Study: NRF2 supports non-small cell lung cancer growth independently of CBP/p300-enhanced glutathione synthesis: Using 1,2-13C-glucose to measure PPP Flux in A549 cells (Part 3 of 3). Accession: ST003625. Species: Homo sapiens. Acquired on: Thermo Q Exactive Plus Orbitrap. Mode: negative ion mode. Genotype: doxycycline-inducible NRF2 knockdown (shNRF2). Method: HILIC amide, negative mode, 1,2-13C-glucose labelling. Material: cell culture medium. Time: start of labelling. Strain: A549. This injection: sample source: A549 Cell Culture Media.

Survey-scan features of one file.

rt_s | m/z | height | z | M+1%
98 | 144.056 | 7.3e5 | - | -
98 | 122.035 | 6.9e5 | - | -
98 | 104.024 | 6.8e5 | - | -
98 | 134.035 | 6.5e5 | 1 | 9
98 | 198.078 | 6.2e5 | - | -
98 | 82.029 | 6.1e5 | - | -
98 | 110.035 | 5.9e5 | - | -
98 | 173.082 | 5.8e5 | 1 | 11
98 | 95.024 | 5.5e5 | - | -
98 | 172.062 | 5.1e5 | 1 | 13
98 | 96.055 | 5.1e5 | - | -
98 | 146.071 | 4.9e5 | - | -
98 | 177.077 | 4.6e5 | 1 | 11
98 | 161.082 | 4.5e5 | - | -
98 | 162.066 | 4.5e5 | - | -
98 | 117.020 | 4.5e5 | - | -
98 | 175.062 | 4.5e5 | - | -
98 | 107.024 | 4.1e5 | - | -
98 | 149.046 | 3.9e5 | - | -
98 | 213.089 | 3.8e5 | - | -
98 | 189.077 | 3.6e5 | - | -
98 | 184.062 | 3.5e5 | - | -
98 | 106.075 | 3.4e5 | - | -
98 | 142.040 | 3.2e5 | - | -
98 | 185.083 | 3.2e5 | - | -
98 | 183.067 | 3.2e5 | - | -
98 | 121.040 | 3.1e5 | - | -
98 | 178.061 | 3.1e5 | - | -
98 | 106.044 | 3.1e5 | - | -
98 | 155.035 | 3.1e5 | - | -
98 | 135.067 | 3.0e5 | - | -
98 | 187.062 | 2.9e5 | - | -
98 | 158.046 | 2.8e5 | - | -
98 | 169.051 | 2.8e5 | - | -
98 | 190.073 | 2.7e5 | - | -
98 | 156.056 | 2.7e5 | - | -
98 | 202.073 | 2.6e5 | - | -
98 | 196.062 | 2.6e5 | - | -
98 | 67.029 | 2.5e5 | - | -
98 | 237.089 | 2.4e5 | - | -
98 | 108.019 | 2.4e5 | - | -
98 | 89.013 | 2.4e5 | - | -
98 | 161.046 | 2.3e5 | - | -
98 | 188.093 | 2.3e5 | - | -
98 | 160.062 | 2.2e5 | - | -
98 | 143.035 | 2.2e5 | - | -
98 | 165.077 | 2.2e5 | - | -
98 | 239.105 | 2.2e5 | - | -
98 | 174.078 | 2.1e5 | - | -
98 | 106.005 | 2.0e5 | - | -
98 | 173.046 | 2.0e5 | - | -
98 | 211.073 | 2.0e5 | - | -
98 | 65.997 | 1.9e5 | - | -
98 | 81.045 | 1.9e5 | - | -
98 | 119.060 | 1.8e5 | - | -
98 | 164.082 | 1.8e5 | - | -
98 | 158.071 | 1.8e5 | - | -
98 | 182.046 | 1.8e5 | - | -
98 | 214.073 | 1.7e5 | - | -
98 | 223.073 | 1.6e5 | - | -
98 | 191.093 | 1.6e5 | - | -
98 | 252.100 | 1.6e5 | - | -
98 | 80.024 | 1.6e5 | - | -
98 | 227.105 | 1.6e5 | - | -
98 | 201.078 | 1.6e5 | - | -
98 | 135.030 | 1.5e5 | - | -
98 | 192.077 | 1.5e5 | - | -
98 | 224.094 | 1.4e5 | - | -
98 | 170.046 | 1.4e5 | - | -
98 | 203.093 | 1.4e5 | - | -
98 | 111.019 | 1.4e5 | - | -
98 | 243.100 | 1.4e5 | - | -
98 | 199.073 | 1.3e5 | - | -
98 | 180.077 | 1.3e5 | - | -
98 | 197.083 | 1.3e5 | - | -
98 | 148.062 | 1.3e5 | - | -
98 | 139.050 | 1.3e5 | - | -
98 | 230.104 | 1.3e5 | - | -
98 | 166.061 | 1.2e5 | - | -
98 | 187.098 | 1.2e5 | - | -
98 | 181.051 | 1.1e5 | - | -
98 | 93.045 | 1.1e5 | - | -
98 | 266.116 | 1.0e5 | - | -
99 | 116.927 | 1.7e6 | - | -
99 | 249.100 | 3.1e5 | - | -
99 | 213.017 | 1.7e5 | - | -
100 | 66.008 | 4.3e5 | - | -
101 | 92.024 | 1.2e6 | - | -
101 | 248.846 | 2.9e5 | - | -
101 | 270.074 | 1.3e5 | - | -
101 | 120.056 | 1.7e6 | - | -
101 | 117.020 | 3.2e5 | - | -
101 | 133.059 | 2.3e5 | - | -
101 | 115.029 | 2.2e5 | - | -
101 | 251.105 | 1.5e5 | - | -
101 | 249.089 | 1.3e5 | - | -
101 | 238.085 | 1.2e5 | - | -
101 | 154.061 | 1.1e5 | - | -
101 | 201.089 | 1.1e5 | - | -
101 | 257.116 | 1.1e5 | - | -
102 | 172.021 | 1.3e5 | - | -
102 | 89.014 | 2.9e5 | - | -
102 | 215.023 | 6.1e5 | - | -
102 | 101.023 | 3.2e5 | - | -
102 | 192.066 | 3.1e5 | - | -
102 | 87.007 | 3.0e5 | - | -
103 | 91.029 | 1.8e6 | - | -
103 | 147.067 | 5.2e5 | 1 | 7
103 | 185.083 | 2.4e5 | - | -
103 | 210.078 | 2.3e5 | 1 | 17
103 | 146.035 | 1.2e5 | - | -
103 | 198.078 | 4.5e5 | - | -
103 | 146.071 | 3.4e5 | - | -
103 | 213.089 | 2.8e5 | - | -
103 | 205.072 | 2.4e5 | - | -
103 | 216.088 | 1.6e5 | - | -
103 | 119.060 | 1.6e5 | - | -
103 | 187.062 | 1.5e5 | - | -
103 | 150.048 | 4.3e5 | - | -
103 | 249.101 | 3.1e5 | - | -
104 | 156.990 | 4.7e5 | - | -
104 | 217.020 | 2.3e5 | - | -
104 | 124.050 | 1.2e6 | - | -
104 | 85.028 | 1.3e5 | - | -
104 | 239.068 | 2.2e5 | - | -
104 | 106.005 | 1.7e5 | - | -
104 | 132.037 | 7.3e5 | - | -
104 | 179.046 | 7.2e5 | 1 | 6
104 | 88.011 | 5.2e5 | - | -
105 | 249.097 | 2.1e5 | - | -
105 | 113.023 | 1.3e5 | - | -
106 | 118.040 | 7.3e5 | - | -
106 | 94.979 | 6.7e5 | - | -
106 | 257.054 | 4.1e5 | - | -
106 | 248.847 | 2.9e5 | - | -
106 | 230.034 | 1.9e5 | - | -
107 | 86.032 | 1.9e5 | - | -
107 | 72.016 | 1.2e5 | - | -
107 | 130.040 | 1.7e6 | 1 | 9
107 | 124.050 | 1.5e6 | - | -
107 | 120.056 | 1.5e6 | - | -
107 | 131.035 | 1.3e6 | - | -
107 | 133.051 | 1.1e6 | - | -
107 | 171.067 | 9.5e5 | - | -
107 | 105.045 | 8.7e5 | - | -
107 | 116.024 | 8.2e5 | - | -
107 | 147.067 | 7.2e5 | - | -
107 | 144.056 | 5.7e5 | - | -
107 | 90.008 | 5.4e5 | - | -
107 | 150.066 | 5.1e5 | - | -
107 | 172.062 | 4.5e5 | - | -
107 | 117.020 | 2.8e5 | - | -
107 | 183.067 | 2.7e5 | - | -
107 | 89.013 | 2.4e5 | - | -
107 | 143.035 | 2.3e5 | - | -
107 | 156.056 | 2.3e5 | - | -
107 | 155.035 | 2.2e5 | - | -
107 | 196.062 | 2.1e5 | - | -
107 | 160.051 | 1.9e5 | - | -
107 | 188.093 | 1.7e5 | - | -
107 | 211.073 | 1.6e5 | - | -
107 | 117.045 | 1.5e5 | - | -
107 | 182.046 | 1.4e5 | - | -
107 | 93.008 | 1.4e5 | - | -
107 | 227.105 | 1.4e5 | - | -
107 | 94.040 | 1.3e5 | - | -
107 | 164.082 | 1.2e5 | - | -
108 | 95.024 | 4.0e5 | - | -
108 | 92.024 | 1.1e6 | - | -
108 | 122.035 | 5.8e5 | - | -
108 | 104.024 | 4.9e5 | - | -
108 | 117.019 | 2.3e5 | - | -
108 | 67.029 | 2.0e5 | - | -
108 | 178.061 | 2.0e5 | - | -
108 | 80.024 | 1.9e5 | - | -
108 | 162.078 | 1.7e5 | - | -
108 | 115.029 | 1.3e5 | - | -
109 | 89.023 | 3.1e5 | - | -
109 | 381.882 | 2.8e5 | - | -
109 | 127.000 | 6.2e5 | 1 | 5
109 | 71.013 | 1.7e5 | - | -
109 | 248.842 | 1.3e5 | - | -
109 | 61.019 | 1.1e5 | - | -
110 | 118.021 | 1.6e5 | - | -
110 | 178.050 | 1.3e5 | - | -
111 | 177.040 | 1.2e5 | - | -
111 | 106.036 | 1.2e5 | - | -
111 | 114.027 | 1.5e6 | - | -
111 | 127.000 | 5.9e5 | - | -
111 | 249.100 | 3.3e5 | - | -
111 | 90.026 | 1.7e5 | - | -
111 | 225.052 | 1.5e5 | - | -
111 | 126.904 | 1.1e5 | - | -
112 | 130.991 | 4.3e5 | - | -
112 | 242.043 | 2.8e5 | - | -
112 | 383.881 | 2.5e5 | - | -
112 | 330.032 | 1.6e5 | - | -
113 | 107.043 | 1.7e6 | - | -
113 | 124.050 | 1.5e6 | - | -
113 | 120.056 | 1.4e6 | - | -
